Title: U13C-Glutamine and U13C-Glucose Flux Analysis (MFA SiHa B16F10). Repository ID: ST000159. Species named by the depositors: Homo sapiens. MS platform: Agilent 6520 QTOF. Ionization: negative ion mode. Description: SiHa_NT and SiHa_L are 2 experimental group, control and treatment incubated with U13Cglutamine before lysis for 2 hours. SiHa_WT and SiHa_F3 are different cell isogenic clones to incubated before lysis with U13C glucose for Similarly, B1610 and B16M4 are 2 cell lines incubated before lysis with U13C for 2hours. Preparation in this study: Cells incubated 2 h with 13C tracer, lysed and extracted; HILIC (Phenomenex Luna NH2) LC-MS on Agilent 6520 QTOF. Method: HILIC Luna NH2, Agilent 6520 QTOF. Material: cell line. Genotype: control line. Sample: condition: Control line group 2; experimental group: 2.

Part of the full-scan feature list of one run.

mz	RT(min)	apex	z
295.043	15.50	5.7e3	-
526.165	15.53	1.6e4	1
286.912	15.55	3.2e3	-
309.095	15.60	6.2e3	-
173.958	15.60	4.1e3	-
232.925	15.61	1.5e4	-
263.006	15.61	3.1e3	-
174.956	15.63	3.6e3	-
172.958	15.65	3.9e4	-
229.135	15.66	9.6e3	1
373.086	15.66	5.2e3	-
307.114	15.68	5.5e4	-
154.947	15.68	2.5e4	-
265.148	15.70	4.6e3	1
289.105	15.71	2.2e4	-
328.116	15.71	7.8e3	-
154.952	15.73	2.5e4	-
292.892	15.75	5.4e3	-
136.938	15.76	7.0e3	1
265.154	15.78	3.4e3	1
194.944	15.80	3.8e3	-
122.975	15.80	3.2e3	-
232.930	15.81	1.4e4	-
130.058	15.83	3.8e3	-
188.063	15.83	3.6e3	-
179.064	15.86	5.3e3	-
161.050	15.88	4.2e3	-
175.049	15.90	2.1e4	-
176.053	15.90	1.8e4	-
177.056	15.90	1.2e4	-
178.060	15.90	7.2e3	-
248.979	15.90	6.1e3	-
179.057	15.95	4.6e3	-
161.046	15.96	4.0e3	-
194.938	15.96	3.5e3	-
135.022	16.05	1.2e4	-
115.005	16.05	5.2e3	-
137.028	16.06	4.8e3	-
133.015	16.08	2.2e4	-
136.025	16.08	1.4e4	-
